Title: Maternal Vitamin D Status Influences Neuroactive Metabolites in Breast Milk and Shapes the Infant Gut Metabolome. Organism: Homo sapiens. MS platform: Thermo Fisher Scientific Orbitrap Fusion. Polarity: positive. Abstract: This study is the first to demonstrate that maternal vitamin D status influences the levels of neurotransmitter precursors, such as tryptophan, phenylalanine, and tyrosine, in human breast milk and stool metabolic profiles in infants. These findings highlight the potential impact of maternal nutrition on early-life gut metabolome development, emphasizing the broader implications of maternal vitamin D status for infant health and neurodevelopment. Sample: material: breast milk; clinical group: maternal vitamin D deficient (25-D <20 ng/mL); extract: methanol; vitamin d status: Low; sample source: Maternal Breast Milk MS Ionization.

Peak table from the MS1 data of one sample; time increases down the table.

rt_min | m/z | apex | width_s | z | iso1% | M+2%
19.62 | 371.267 | 1.2e4 | 7 | - | - | -
19.62 | 371.329 | 6.0e4 | 7 | - | - | -
19.62 | 348.990 | 1.6e4 | 7 | - | - | -
19.64 | 371.349 | 1.5e4 | 5 | - | - | -
19.65 | 350.987 | 1.3e4 | 12 | - | - | -
19.67 | 293.211 | 1.5e4 | 30 | - | - | -
19.69 | 275.201 | 1.5e4 | 12 | - | - | -
19.71 | 229.180 | 1.1e4 | 18 | - | - | -
19.72 | 341.128 | 1.5e4 | 8 | - | - | -
19.74 | 372.304 | 1.8e4 | 14 | - | - | -
19.74 | 193.085 | 1.2e4 | 11 | - | - | -
19.75 | 339.685 | 1.5e4 | 6 | - | - | -
19.77 | 369.319 | 1.5e4 | 3 | - | - | -
19.78 | 604.340 | 1.2e4 | 10 | - | - | -
19.79 | 237.608 | 5.8e4 | 4 | - | - | -
19.79 | 400.248 | 1.9e4 | 11 | - | - | -
19.79 | 407.301 | 1.4e4 | 16 | - | - | -
19.80 | 403.218 | 4.1e4 | 7 | 2 | 49 | -
19.80 | 401.747 | 2.6e4 | 9 | 2 | 41 | -
19.80 | 377.256 | 2.5e4 | 4 | - | - | -
19.80 | 438.315 | 2.4e4 | 14 | - | - | -
19.80 | 419.301 | 1.8e4 | 11 | - | - | -
19.80 | 432.179 | 1.6e4 | 8 | - | - | -
19.80 | 537.328 | 1.2e4 | 12 | - | - | -
19.81 | 414.215 | 7.9e4 | 13 | 1 | 23 | 10
19.81 | 603.336 | 3.3e4 | 10 | - | - | -
19.81 | 207.607 | 2.2e4 | 10 | - | - | -
19.81 | 238.104 | 9.3e4 | 10 | 2 | 27 | -
19.81 | 444.296 | 5.2e4 | 13 | - | - | -
19.81 | 402.715 | 3.6e4 | 7 | - | - | -
19.81 | 224.598 | 1.5e4 | 8 | - | - | -
19.82 | 257.620 | 6.9e4 | 10 | 2 | 35 | -
19.82 | 475.176 | 4.5e4 | 11 | 1 | 25 | -
19.82 | 405.217 | 3.6e4 | 7 | 2 | 61 | -
19.82 | 235.608 | 2.9e4 | 9 | - | - | -
19.82 | 228.622 | 2.6e4 | 9 | - | - | -
19.82 | 246.112 | 1.8e4 | 9 | - | - | -
19.83 | 348.122 | 5.6e4 | 10 | 1 | 23 | 46
19.83 | 379.268 | 1.8e4 | 9 | - | - | -
19.83 | 582.857 | 1.5e4 | 6 | 2 | 61 | -
19.83 | 239.103 | 1.4e4 | 10 | - | - | -
19.83 | 588.397 | 1.3e4 | 15 | - | - | -
19.84 | 371.329 | 7.6e4 | 13 | - | - | -
19.84 | 121.065 | 3.1e4 | 10 | - | - | -
19.84 | 258.617 | 3.0e4 | 10 | - | - | -
19.84 | 434.312 | 2.8e4 | 15 | - | - | -
19.84 | 216.612 | 2.7e4 | 10 | - | - | -
19.84 | 215.593 | 2.2e4 | 10 | 2 | 33 | -
19.84 | 254.118 | 1.5e4 | 9 | - | - | -
19.84 | 235.109 | 1.4e4 | 9 | - | - | -
19.84 | 493.186 | 1.4e4 | 10 | - | - | -
19.84 | 445.300 | 1.4e4 | 11 | - | - | -
19.84 | 591.845 | 1.3e4 | 7 | - | - | -
19.85 | 228.120 | 9.8e4 | 10 | - | - | -
19.85 | 395.233 | 4.3e4 | 8 | 2 | 60 | -
19.85 | 236.608 | 3.9e4 | 5 | - | - | -
19.85 | 453.789 | 1.6e4 | 9 | 2 | 58 | -
19.86 | 437.312 | 9.3e4 | 14 | - | - | -
19.86 | 376.279 | 2.4e4 | 7 | - | - | -
19.86 | 463.327 | 2.3e4 | 16 | - | - | -
19.86 | 307.248 | 1.6e4 | 12 | - | - | -
19.86 | 369.319 | 1.5e4 | 4 | - | - | -
19.88 | 377.256 | 2.8e4 | 3 | - | - | -
19.90 | 327.217 | 1.1e4 | 11 | - | - | -
19.91 | 449.348 | 2.1e4 | 19 | - | - | -
19.91 | 345.227 | 2.1e4 | 9 | - | - | -
19.94 | 376.244 | 1.4e4 | 2 | - | - | -
19.94 | 371.329 | 7.4e4 | 8 | - | - | -
19.96 | 371.301 | 6.5e4 | 10 | - | - | -
20.01 | 345.146 | 1.3e4 | 9 | - | - | -
20.02 | 371.364 | 1.9e4 | 4 | - | - | -
20.04 | 387.193 | 4.3e4 | 9 | - | - | -
20.05 | 371.265 | 1.5e4 | 4 | - | - | -
20.05 | 126.972 | 2.0e4 | 600 | - | - | -
20.05 | 100.014 | 1.5e4 | 101 | - | - | -
20.08 | 193.085 | 1.2e4 | 8 | - | - | -
20.08 | 346.107 | 1.5e4 | 8 | - | - | -
20.10 | 371.227 | 1.8e4 | 6 | - | - | -
20.12 | 371.301 | 7.5e4 | 15 | - | - | -
20.15 | 476.276 | 1.1e4 | 9 | - | - | -
20.16 | 159.149 | 2.6e4 | 9 | - | - | -
20.19 | 372.304 | 1.8e4 | 20 | - | - | -
20.21 | 311.081 | 1.6e4 | 9 | - | - | -
20.21 | 371.266 | 1.5e4 | 4 | - | - | -
20.21 | 112.520 | 1.4e4 | 20 | - | - | -
20.22 | 371.227 | 1.7e4 | 8 | - | - | -
20.22 | 270.055 | 1.5e4 | 10 | - | - | -
20.23 | 183.138 | 1.8e4 | 15 | - | - | -
20.26 | 209.190 | 2.7e4 | 19 | - | - | -
20.26 | 223.169 | 2.0e4 | 18 | - | - | -
20.26 | 191.179 | 1.6e4 | 18 | - | - | -
20.26 | 369.319 | 1.5e4 | 6 | - | - | -
20.27 | 135.117 | 1.2e4 | 33 | - | - | -
20.27 | 371.288 | 1.2e4 | 12 | - | - | -
20.29 | 140.991 | 1.6e4 | 511 | - | - | -
20.30 | 416.215 | 3.5e4 | 9 | - | - | -
20.30 | 460.269 | 2.0e4 | 9 | 1 | 26 | -
20.30 | 175.112 | 1.9e4 | 37 | - | - | -
20.30 | 178.123 | 1.2e4 | 13 | - | - | -
20.30 | 437.193 | 1.1e4 | 11 | - | - | -
20.32 | 432.238 | 4.0e4 | 10 | 1 | 31 | -
20.33 | 183.080 | 2.8e4 | 14 | - | - | -
20.33 | 448.217 | 1.7e4 | 8 | - | - | -
20.33 | 112.520 | 1.3e4 | 14 | - | - | -
20.35 | 371.368 | 1.8e4 | 4 | - | - | -
20.35 | 431.191 | 1.3e4 | 9 | - | - | -
20.35 | 295.190 | 5.5e4 | 9 | 1 | 14 | -
20.35 | 201.976 | 1.3e4 | 14 | - | - | -
20.35 | 392.136 | 1.2e4 | 9 | - | - | -
20.36 | 306.264 | 2.1e4 | 10 | - | - | -
20.36 | 217.085 | 1.5e4 | 9 | - | - | -
20.36 | 394.107 | 1.2e4 | 10 | - | - | -
20.38 | 371.332 | 6.0e4 | 10 | - | - | -
20.38 | 299.081 | 3.4e4 | 8 | - | - | -
20.39 | 343.266 | 2.4e4 | 153 | - | - | -
20.41 | 372.303 | 1.7e4 | 3 | - | - | -
20.43 | 371.364 | 1.9e4 | 3 | - | - | -
20.47 | 371.301 | 7.6e4 | 14 | - | - | -
20.49 | 371.400 | 1.4e4 | 9 | - | - | -
20.52 | 372.304 | 1.8e4 | 6 | - | - | -
20.53 | 250.119 | 2.6e4 | 10 | 1 | 17 | -
20.53 | 311.081 | 1.7e4 | 9 | - | - | -
20.54 | 288.253 | 2.1e4 | 14 | - | - | -
20.57 | 295.227 | 6.0e4 | 13 | 1 | 21 | -
20.57 | 277.216 | 1.5e4 | 15 | - | - | -
20.58 | 371.264 | 1.9e4 | 6 | - | - | -
20.58 | 371.227 | 1.8e4 | 8 | - | - | -
20.59 | 372.301 | 1.6e4 | 18 | - | - | -
20.60 | 195.138 | 2.2e4 | 19 | - | - | -
20.60 | 201.976 | 1.4e4 | 42 | - | - | -
20.61 | 335.220 | 1.2e4 | 8 | - | - | -
20.62 | 251.164 | 4.7e4 | 10 | 1 | 15 | -
20.63 | 371.367 | 1.8e4 | 11 | - | - | -
20.63 | 371.287 | 1.3e4 | 3 | - | - | -
20.66 | 391.108 | 1.4e4 | 9 | - | - | -
20.68 | 102.034 | 2.2e4 | 383 | - | - | -
20.68 | 371.267 | 1.4e4 | 4 | - | - | -
20.69 | 112.520 | 1.3e4 | 16 | - | - | -
20.70 | 254.148 | 1.2e4 | 9 | - | - | -
20.72 | 372.304 | 1.9e4 | 14 | - | - | -
20.75 | 371.401 | 1.2e4 | 19 | - | - | -
20.76 | 371.263 | 2.2e4 | 8 | - | - | -
20.77 | 313.097 | 1.2e4 | 13 | - | - | -
20.77 | 174.128 | 3.4e4 | 13 | - | - | -
20.79 | 371.365 | 1.4e4 | 9 | - | - | -
20.79 | 224.118 | 1.3e4 | 11 | - | - | -
20.80 | 234.162 | 1.3e4 | 10 | - | - | -
20.80 | 158.096 | 1.5e4 | 14 | - | - | -
20.83 | 219.174 | 1.5e4 | 14 | - | - | -
20.84 | 371.300 | 6.8e4 | 5 | - | - | -
20.85 | 306.691 | 2.1e4 | 68 | - | - | -
20.89 | 219.113 | 3.3e4 | 10 | - | - | -
20.91 | 371.301 | 7.2e4 | 5 | - | - | -
20.94 | 195.102 | 1.7e4 | 14 | - | - | -
20.94 | 534.254 | 1.6e4 | 8 | - | - | -
20.94 | 517.227 | 1.3e4 | 6 | - | - | -
20.96 | 371.291 | 2.4e4 | 5 | - | - | -
20.96 | 371.365 | 2.1e4 | 10 | - | - | -
20.98 | 210.185 | 4.2e4 | 10 | - | - | -
21.01 | 243.195 | 1.8e4 | 11 | - | - | -
21.06 | 371.287 | 1.5e4 | 4 | - | - | -
21.06 | 371.346 | 1.4e4 | 54 | - | - | -
21.07 | 153.993 | 2.4e4 | 479 | - | - | -
21.08 | 372.304 | 2.1e4 | 9 | - | - | -
21.09 | 371.368 | 1.7e4 | 4 | - | - | -
21.09 | 371.264 | 1.7e4 | 15 | - | - | -
21.09 | 371.401 | 1.3e4 | 14 | - | - | -
21.10 | 371.301 | 8.0e4 | 11 | - | - | -
21.19 | 111.522 | 3.3e4 | 324 | - | - | -
21.19 | 112.967 | 2.6e4 | 696 | - | - | -
21.22 | 371.285 | 1.2e4 | 5 | - | - | -
21.24 | 371.300 | 9.2e4 | 7 | 1 | 24 | -
21.24 | 371.363 | 1.7e4 | 7 | - | - | -
21.25 | 170.096 | 7.9e4 | 13 | 1 | 16 | -
21.27 | 371.293 | 2.0e4 | 4 | - | - | -
21.27 | 365.290 | 1.2e4 | 12 | - | - | -
21.29 | 371.363 | 1.7e4 | 2 | - | - | -
21.30 | 372.304 | 2.0e4 | 10 | - | - | -
21.30 | 471.246 | 1.9e4 | 66 | - | - | -
21.30 | 192.138 | 1.4e4 | 13 | - | - | -
21.31 | 479.296 | 5.9e4 | 10 | 1 | 18 | -
21.33 | 267.610 | 1.1e4 | 11 | - | - | -
21.36 | 371.341 | 2.3e4 | 7 | - | - | -
21.36 | 149.060 | 1.3e4 | 19 | - | - | -
21.37 | 371.266 | 2.2e4 | 7 | - | - | -
21.37 | 544.287 | 1.3e4 | 69 | - | - | -
21.39 | 255.650 | 1.3e4 | 33 | - | - | -
21.39 | 371.301 | 8.4e4 | 7 | - | - | -
21.42 | 502.292 | 2.7e4 | 9 | 1 | 24 | -
21.42 | 224.118 | 1.6e4 | 12 | - | - | -
21.42 | 299.258 | 1.5e4 | 13 | - | - | -
21.42 | 293.211 | 1.4e4 | 18 | - | - | -
21.45 | 167.986 | 1.7e4 | 397 | - | - | -
21.47 | 190.134 | 1.3e4 | 26 | - | - | -
21.49 | 371.303 | 4.3e4 | 4 | - | - | -
21.51 | 284.911 | 2.4e4 | 124 | - | - | -
21.52 | 516.237 | 2.1e4 | 170 | - | - | -
21.52 | 201.976 | 1.3e4 | 28 | - | - | -
21.53 | 546.487 | 2.5e4 | 9 | 1 | 43 | -
21.53 | 615.342 | 1.6e4 | 58 | - | - | -
